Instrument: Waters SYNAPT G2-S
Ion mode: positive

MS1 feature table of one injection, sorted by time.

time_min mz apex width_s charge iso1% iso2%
11.76 587.250 3.0e2 36 - - -
11.76 606.781 2.7e2 64 - - -
11.76 468.811 2.3e2 49 - - -
11.76 329.155 2.2e2 28 - - -
11.76 152.107 2.2e2 36 - - -
11.76 724.786 2.2e2 36 - - -
11.76 804.657 2.2e2 39 - - -
11.76 293.173 2.1e2 31 - - -
11.82 259.153 2.9e2 48 - - -
11.82 758.225 2.8e2 24 - - -
11.82 285.201 2.6e2 24 - - -
11.82 834.739 2.4e2 33 - - -
11.90 354.286 6.0e2 59 - - -
11.90 582.862 5.2e2 87 - - -
11.90 342.859 4.7e2 52 - - -
11.90 441.108 3.9e2 39 - - -
11.90 478.843 3.7e2 31 - - -
11.90 219.110 2.6e2 44 - - -
11.90 329.194 2.6e2 28 - - -
11.90 533.220 2.3e2 20 - - -
11.90 480.831 2.0e2 20 - - -
11.90 422.149 1.9e2 43 - - -
11.95 111.092 9.5e2 127 - - -
11.95 514.877 5.3e2 20 - - -
11.95 150.128 4.0e2 67 - - -
11.95 666.827 3.6e2 44 - - -
11.95 377.212 3.6e2 28 - - -
11.95 829.727 3.3e2 20 - - -
11.95 782.730 3.2e2 23 - - -
11.95 179.118 3.1e2 79 - - -
11.95 366.141 2.8e2 88 - - -
11.95 163.087 2.6e2 48 - - -
11.95 124.076 2.5e2 79 - - -
11.95 362.147 2.4e2 24 - - -
11.95 141.067 2.3e2 59 - - -
11.95 435.168 2.3e2 72 - - -
11.95 617.245 2.0e2 43 - - -
11.95 787.590 1.7e2 20 - - -
11.95 383.320 1.5e2 48 - - -
12.01 158.097 8.6e2 120 - - -
12.01 845.691 5.9e2 43 - - -
12.01 802.795 3.8e2 156 - - -
12.01 155.154 3.8e2 108 - - -
12.01 549.196 3.7e2 44 - - -
12.01 430.917 3.4e2 28 - - -
12.01 166.951 2.4e2 56 - - -
12.01 312.912 2.2e2 28 - - -
12.01 420.884 2.1e2 28 - - -
12.01 366.059 1.9e2 28 - - -
12.09 220.113 4.6e2 80 - - -
12.09 614.813 4.2e2 51 - - -
12.09 215.087 3.6e2 28 - - -
12.09 719.525 3.2e2 72 - - -
12.09 150.091 2.6e2 33 - - -
12.09 400.217 2.6e2 100 - - -
12.09 349.184 2.0e2 23 - - -
12.09 241.104 1.9e2 20 - - -
12.15 509.199 3.1e2 67 - - -
12.15 126.112 3.0e2 87 - - -
12.15 122.072 2.5e2 123 - - -
12.15 188.120 2.3e2 51 - - -
12.15 329.229 2.3e2 48 - - -
12.15 521.204 2.2e2 36 - - -
12.15 294.940 2.0e2 16 - - -
12.22 347.129 3.9e2 24 - - -
12.22 166.109 3.8e2 62 - - -
12.22 803.651 3.8e2 36 - - -
12.22 274.171 3.5e2 172 - - -
12.22 266.842 3.1e2 88 - - -
12.22 245.114 3.0e2 71 - - -
12.22 719.516 2.9e2 33 - - -
12.22 356.191 2.6e2 72 - - -
12.22 337.232 2.6e2 33 - - -
12.22 786.821 2.3e2 39 - - -
12.22 192.137 2.2e2 36 - - -
12.22 725.302 2.2e2 36 - - -
12.22 286.951 2.1e2 36 - - -
12.22 120.082 1.9e2 39 - - -
12.22 470.804 1.8e2 64 - - -
12.28 233.079 8.0e2 227 - - -
12.28 162.104 7.2e2 80 - - -
12.28 149.083 6.1e2 20 - - -
12.28 761.567 4.9e2 24 - - -
12.28 376.216 4.4e2 72 - - -
12.28 350.259 3.5e2 33 - - -
12.28 426.826 3.4e2 51 - - -
12.28 257.101 2.9e2 44 - - -
12.28 604.782 2.5e2 48 - - -
12.28 177.102 2.5e2 43 - - -
12.28 164.106 2.3e2 31 - - -
12.28 454.831 2.3e2 52 - - -
12.28 407.131 2.3e2 56 - - -
12.28 489.195 2.1e2 31 - - -
12.28 207.125 2.1e2 28 - - -
12.28 595.238 1.8e2 24 - - -
12.28 205.145 1.8e2 28 - - -
12.28 345.184 1.7e2 36 - - -
12.36 152.023 3.4e2 56 - - -
12.36 588.810 2.5e2 16 - - -
12.36 162.092 1.9e2 24 - - -
